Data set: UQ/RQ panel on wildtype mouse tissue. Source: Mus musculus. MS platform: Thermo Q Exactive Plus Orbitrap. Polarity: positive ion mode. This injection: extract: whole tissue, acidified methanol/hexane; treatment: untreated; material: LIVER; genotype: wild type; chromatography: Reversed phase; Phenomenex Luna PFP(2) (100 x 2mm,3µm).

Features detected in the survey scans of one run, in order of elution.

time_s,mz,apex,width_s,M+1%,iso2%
247,687.550,2.6e4,4,-,-
247,907.719,2.2e4,3,-,-
247,624.499,1.8e4,8,-,-
247,810.108,1.5e4,4,-,-
248,774.603,3.1e4,10,-,-
248,872.775,3.1e4,2,-,-
248,660.492,2.9e4,15,-,-
248,659.523,2.7e4,10,-,-
248,731.561,2.7e4,5,-,-
248,888.787,2.6e4,5,-,-
248,626.485,2.5e4,7,-,-
248,914.770,2.2e4,4,-,-
248,890.775,1.8e4,3,-,-
248,853.722,1.7e4,11,-,-
248,774.595,2.8e4,8,-,-
249,906.537,3.8e4,7,-,-
249,632.638,3.6e4,17,34,-
249,775.589,2.5e4,6,-,-
249,691.523,1.6e4,4,-,-
249,907.512,1.6e4,4,-,-
249,699.400,1.5e4,9,-,-
250,629.487,4.0e4,7,-,-
250,616.467,3.5e4,33,-,-
250,619.962,3.4e4,13,-,-
250,742.548,3.0e4,4,-,-
250,687.537,2.9e4,8,-,-
250,608.481,2.4e4,7,-,-
250,670.525,2.4e4,11,-,-
250,767.525,2.3e4,18,-,-
250,761.588,2.2e4,8,-,-
250,817.463,2.0e4,6,-,-
250,694.552,2.0e4,8,-,-
250,607.482,1.9e4,9,-,-
250,863.650,1.7e4,7,-,-
250,834.586,1.5e4,10,-,-
250,723.046,3.4e4,11,-,-
250,707.529,3.3e4,12,-,-
250,715.525,3.3e4,4,-,-
250,773.430,3.0e4,6,-,-
250,702.404,2.8e4,6,36,-
250,810.103,2.2e4,12,-,-
250,823.620,2.2e4,3,-,-
250,872.750,2.2e4,10,-,-
250,703.540,2.1e4,6,-,-
250,938.739,2.1e4,7,-,-
250,682.495,1.7e4,9,-,-
250,798.553,1.7e4,7,-,-
251,751.557,3.5e4,4,88,-
251,610.499,2.8e4,12,-,-
251,840.665,2.4e4,6,-,-
251,904.691,1.7e4,4,-,-
251,721.481,1.7e4,9,-,-
251,795.454,1.7e4,9,-,-
251,876.653,1.6e4,9,-,-
251,656.524,3.9e4,10,-,-
251,784.575,3.8e4,5,-,-
251,635.988,2.9e4,14,-,-
251,679.468,2.7e4,6,-,-
251,781.085,2.6e4,12,-,-
251,606.971,2.3e4,3,-,-
251,696.514,2.2e4,7,-,-
251,839.659,2.2e4,10,-,-
252,694.022,3.5e4,14,-,-
252,841.666,2.4e4,6,-,-
252,726.582,2.2e4,5,-,-
252,812.516,1.9e4,2,-,-
252,697.509,1.8e4,6,53,-
252,899.657,1.7e4,3,-,-
252,861.641,1.6e4,8,-,-
253,785.579,4.0e4,9,-,-
253,762.491,3.6e4,7,-,-
253,643.515,2.8e4,7,-,-
253,773.452,2.7e4,17,-,-
253,801.600,2.4e4,10,-,-
253,832.629,2.1e4,5,-,-
253,611.354,2.0e4,23,-,-
253,710.589,1.8e4,6,-,-
253,854.600,1.7e4,6,-,-
254,673.504,4.1e4,8,-,-
254,794.087,4.0e4,10,27,-
254,935.571,3.6e4,3,-,-
254,614.487,3.5e4,6,-,-
254,675.517,3.5e4,4,43,-
254,742.561,3.2e4,4,71,-
254,665.012,2.8e4,4,-,-
254,750.516,2.3e4,7,-,-
254,816.649,2.3e4,15,-,-
254,654.566,2.0e4,4,-,-
254,954.711,1.9e4,6,-,-
254,699.409,1.8e4,15,-,-
254,819.600,1.7e4,9,-,-
255,674.513,4.2e4,8,-,-
255,765.557,4.1e4,4,-,-
255,688.530,3.9e4,15,-,-
255,772.614,3.7e4,11,-,-
255,838.635,3.5e4,12,-,-
255,810.572,3.4e4,6,-,-
255,851.610,3.2e4,12,62,-
255,701.540,3.0e4,20,-,-
255,752.074,2.9e4,2,-,-
255,928.697,2.4e4,4,-,-
255,840.532,2.2e4,4,-,-
255,724.614,2.1e4,7,-,-
255,821.617,1.9e4,4,-,-
255,942.725,1.9e4,4,-,-
255,951.694,1.7e4,8,-,-
255,795.578,1.7e4,4,-,-
255,953.719,1.7e4,7,-,-
255,651.543,1.6e4,9,-,-
255,859.664,1.6e4,7,-,-
255,629.474,4.3e4,16,-,-
255,647.467,4.2e4,7,-,-
255,880.639,3.9e4,7,-,-
255,627.452,3.8e4,9,-,-
255,604.453,3.7e4,12,-,-
255,728.580,3.1e4,5,-,-
255,692.032,3.0e4,10,-,-
255,733.554,3.0e4,7,-,-
255,640.542,2.8e4,13,-,-
255,800.580,1.9e4,5,-,-
255,845.624,1.7e4,12,-,-
256,652.558,3.1e4,16,36,-
256,759.566,2.9e4,8,-,-
256,837.594,2.8e4,6,-,-
256,852.640,2.2e4,4,-,-
256,726.593,2.1e4,6,-,-
256,812.649,1.6e4,7,-,-
256,791.524,4.3e4,3,-,-
256,925.696,3.2e4,3,80,-
256,684.546,3.1e4,14,-,-
256,957.709,2.0e4,7,78,-
256,826.686,1.6e4,4,-,-
257,923.769,3.3e4,6,-,-
257,881.292,3.2e4,11,-,-
257,914.716,3.0e4,5,-,-
257,829.604,3.0e4,6,-,-
257,717.558,2.8e4,12,-,-
257,839.675,2.8e4,4,-,-
257,837.611,2.4e4,7,-,-
257,957.723,2.1e4,15,-,-
257,853.604,1.9e4,7,-,-
257,790.522,1.8e4,4,-,-
258,709.499,4.0e4,16,-,-
258,750.076,2.9e4,9,-,-
258,796.646,2.6e4,6,-,-
258,710.610,2.4e4,4,-,-
258,666.472,2.2e4,7,-,-
258,803.576,2.2e4,11,-,-
258,783.645,3.1e4,5,-,-
258,773.596,2.9e4,6,-,-
258,800.593,2.5e4,8,-,-
258,820.611,2.3e4,21,-,-
258,930.686,1.9e4,4,-,-
258,888.761,1.8e4,20,-,-
258,654.582,1.8e4,9,-,-
258,727.563,1.6e4,9,-,-
258,754.625,1.6e4,12,-,-
259,702.531,3.8e4,9,-,-
259,771.604,3.7e4,10,-,-
259,643.418,3.6e4,5,-,-
259,738.638,3.2e4,3,-,-
259,927.694,3.1e4,10,-,-
259,638.565,3.0e4,7,49,-
259,614.488,3.0e4,9,-,-
259,702.402,2.8e4,4,-,-
259,755.561,2.8e4,8,-,-
259,742.575,2.6e4,12,-,-
259,954.733,2.3e4,14,-,-
259,829.619,2.2e4,3,-,-
259,904.661,2.0e4,5,-,-
259,846.614,1.9e4,9,-,-
259,718.534,1.9e4,5,-,-
259,969.708,1.8e4,10,-,-
259,740.507,1.8e4,6,-,-
259,739.628,1.7e4,6,-,-
259,683.529,1.6e4,15,-,-
259,934.701,3.5e4,4,-,-
259,675.512,3.0e4,4,-,-
259,846.628,2.0e4,9,-,-
259,636.564,1.9e4,10,-,-
259,970.737,1.7e4,9,-,-
259,618.488,1.7e4,11,-,-
260,832.639,2.2e4,10,-,-
260,622.551,2.0e4,10,-,-
260,842.683,2.0e4,10,-,-
260,946.713,2.0e4,8,-,-
260,973.712,1.5e4,7,-,-
261,924.768,2.7e4,5,-,-
261,863.658,2.6e4,5,-,-
261,642.212,1.8e4,2,-,-
261,856.661,1.7e4,7,-,-
261,813.620,3.8e4,8,-,-
261,785.570,3.3e4,6,-,-
261,694.607,3.0e4,10,-,-
261,781.224,3.0e4,2,-,-
261,721.054,3.0e4,10,-,-
261,828.681,2.4e4,7,-,-
261,751.511,2.4e4,6,-,-
261,950.696,2.2e4,7,-,-
261,901.679,2.0e4,4,-,-
261,646.464,2.0e4,10,-,-
261,714.554,1.8e4,7,-,-
261,727.580,1.7e4,5,-,-
262,647.464,4.1e4,6,-,-
262,940.748,3.2e4,17,-,-
262,926.713,2.8e4,4,-,-
262,604.439,2.5e4,3,-,-
262,810.668,2.3e4,5,-,-
262,961.721,2.1e4,11,-,-
262,650.562,2.1e4,8,-,-
262,674.503,2.1e4,4,-,-
262,784.659,2.0e4,5,-,-
262,653.470,1.9e4,9,-,-
262,847.621,1.9e4,18,-,-
262,654.468,1.7e4,4,-,-
263,865.154,4.2e4,7,39,-
263,887.687,4.2e4,12,-,-
263,799.585,3.2e4,7,-,-
263,698.538,2.2e4,4,-,-
263,632.645,2.1e4,9,-,-
263,746.554,2.0e4,7,-,-
263,808.115,2.0e4,7,-,-
263,795.546,2.0e4,4,-,-
263,780.077,1.9e4,6,-,-
263,747.543,1.8e4,4,-,-
263,650.550,1.6e4,4,-,-
263,659.428,2.1e4,4,-,-
264,613.612,3.3e4,28,-,-
264,928.702,2.8e4,5,-,-
264,943.711,2.5e4,6,79,-
264,600.468,2.4e4,10,-,-
264,859.683,2.4e4,4,-,-
264,894.174,2.3e4,7,-,-
264,843.681,1.8e4,8,-,-
264,906.668,3.6e4,14,-,-
264,759.586,2.4e4,2,-,-
264,699.532,2.3e4,4,-,-
264,888.754,2.0e4,5,-,-
264,959.713,1.8e4,5,-,-
264,960.730,1.6e4,4,-,-
264,708.618,1.6e4,4,-,-
264,900.667,1.5e4,12,-,-
265,926.738,2.9e4,4,-,-
265,903.649,2.9e4,12,-,-
265,947.688,2.4e4,15,-,-
265,796.674,2.4e4,10,-,-
265,829.620,2.3e4,4,-,-
265,872.757,2.3e4,10,-,-
265,811.559,2.0e4,7,-,-
265,964.735,1.8e4,6,-,-
266,815.636,3.3e4,8,-,-
266,838.698,2.5e4,6,-,-
266,743.591,2.3e4,6,-,-
266,945.704,2.0e4,3,-,-
266,862.738,2.0e4,8,-,-
266,664.582,1.9e4,6,-,-
266,831.618,1.7e4,4,-,-
266,605.536,1.5e4,15,-,-
266,855.637,2.9e4,6,-,-
266,890.657,2.5e4,15,-,-
266,650.495,2.5e4,2,-,-
266,731.591,2.2e4,4,-,-
266,955.750,2.0e4,5,-,-
266,628.417,1.8e4,2,-,-
266,634.553,1.6e4,6,-,-
266,978.762,1.6e4,4,-,-
266,734.636,1.6e4,2,-,-
267,676.518,1.9e4,9,-,-
267,694.462,1.7e4,6,-,-
267,711.570,1.6e4,4,-,-
267,644.499,3.0e4,4,-,-
267,666.617,2.7e4,7,-,-
267,843.695,2.1e4,7,-,-
267,971.764,2.0e4,4,-,-
267,726.468,1.7e4,12,-,-
267,736.527,1.6e4,5,-,-
268,793.687,3.8e4,3,-,-
268,630.623,3.1e4,22,-,-
268,692.613,2.3e4,6,-,-
268,660.491,1.5e4,4,-,-
269,848.626,3.6e4,7,-,-
269,812.677,2.3e4,3,-,-
269,608.571,3.4e4,6,-,-
269,850.701,2.6e4,4,-,-
269,976.748,1.7e4,6,-,-
270,710.646,3.7e4,6,-,-
270,678.596,3.1e4,10,-,-
270,778.691,2.9e4,8,-,-
270,638.577,2.9e4,10,-,-
270,654.592,2.5e4,3,-,-
271,695.454,2.6e4,5,-,-
271,737.521,2.6e4,6,-,-
271,820.713,2.4e4,4,-,-
271,622.592,2.4e4,6,-,-
271,948.694,2.2e4,6,-,-
271,637.593,2.2e4,4,-,-
271,682.489,2.1e4,7,-,-
271,704.620,2.1e4,6,-,-
271,753.665,1.7e4,12,-,-
271,996.786,1.6e4,6,-,-
271,928.717,3.8e4,5,-,-
271,675.499,3.7e4,11,-,-
271,877.731,3.4e4,6,-,-
271,717.547,3.3e4,10,-,-
271,854.739,3.2e4,6,104,-
271,819.581,3.1e4,6,-,-
271,847.612,2.7e4,7,-,-
271,790.547,2.4e4,7,-,-
271,639.405,2.3e4,8,38,-
271,902.670,2.3e4,2,-,-
271,779.548,2.2e4,5,-,-
271,874.643,2.0e4,7,-,-
271,985.754,2.0e4,4,93,-
271,630.477,2.0e4,18,-,-
272,699.599,4.2e4,7,-,-
272,951.707,4.0e4,15,-,-
272,949.691,3.8e4,24,-,-
272,828.678,3.8e4,5,-,-
272,761.576,3.6e4,9,-,-
272,967.716,3.6e4,4,-,-
272,645.462,3.6e4,6,52,-
272,805.581,3.5e4,4,-,-
272,861.612,3.5e4,6,-,-
272,827.629,3.4e4,5,-,-
272,876.795,3.2e4,4,-,-
272,775.575,3.2e4,25,-,-
272,630.619,3.1e4,6,-,-
272,965.712,3.0e4,8,-,-
272,791.544,2.9e4,4,-,-
272,875.629,2.9e4,6,-,-
272,971.746,2.9e4,6,83,108
272,795.562,2.8e4,18,-,-
272,747.545,2.7e4,6,-,-
272,794.562,2.7e4,2,-,-
272,809.579,2.6e4,6,-,-
272,976.768,2.5e4,6,-,-
272,846.755,2.4e4,3,-,-
272,683.431,2.4e4,9,-,-
272,970.753,2.4e4,12,-,-
272,817.467,2.3e4,4,-,-
272,975.759,2.3e4,7,-,-
272,627.548,2.1e4,6,-,-
272,956.733,2.1e4,20,-,-
272,977.744,2.1e4,8,-,-
272,674.591,2.1e4,3,-,-
272,626.393,2.0e4,26,-,-
272,800.639,4.2e4,8,-,-
272,764.529,3.5e4,7,-,-
272,645.562,3.4e4,6,-,-
272,903.668,3.3e4,6,-,-
272,776.555,3.3e4,4,-,-
272,958.726,3.2e4,5,-,-
272,969.737,3.0e4,10,-,-
272,848.769,3.0e4,4,-,-
272,619.428,2.8e4,23,-,-
272,668.629,2.8e4,6,-,-
272,875.794,2.6e4,2,-,-
272,674.492,2.6e4,22,-,-
272,664.609,2.4e4,7,-,-
272,902.816,2.4e4,3,-,-
272,666.523,2.1e4,4,-,-
272,627.542,2.1e4,4,-,-
272,980.795,2.0e4,7,-,-
272,718.532,1.8e4,4,-,-
272,626.405,1.5e4,4,-,-
273,856.664,4.0e4,4,-,-
273,649.456,4.0e4,5,-,-
273,845.650,3.5e4,3,-,-
273,738.652,3.5e4,5,-,-
273,878.748,3.0e4,14,-,-
273,736.670,2.9e4,6,-,-
273,890.785,2.9e4,4,-,-
273,605.549,2.6e4,11,-,-
273,946.755,2.6e4,5,-,-
273,860.734,2.5e4,5,-,-
273,726.587,2.4e4,7,-,-
273,850.767,2.3e4,4,-,-
273,682.627,2.2e4,12,-,-
273,748.538,2.2e4,10,-,-
273,607.578,2.1e4,4,-,-
273,606.558,1.7e4,9,-,-
273,697.562,1.6e4,4,-,-
273,989.740,1.5e4,6,-,-
274,780.691,4.1e4,12,-,-
274,708.643,4.1e4,6,34,-
274,752.679,3.9e4,10,-,-
274,652.616,3.7e4,4,-,-
274,696.641,3.2e4,8,-,-
274,720.532,3.1e4,6,-,-
274,751.658,2.4e4,4,-,-
274,638.659,2.3e4,5,-,-
274,681.620,2.2e4,12,-,-
274,671.575,2.2e4,12,-,-
274,723.659,1.9e4,7,-,-
274,636.642,1.8e4,4,-,-
274,695.652,1.6e4,4,-,-
274,764.675,4.2e4,9,-,-
274,667.539,2.0e4,5,-,-
274,648.587,2.0e4,7,-,-
274,776.680,1.9e4,7,67,-
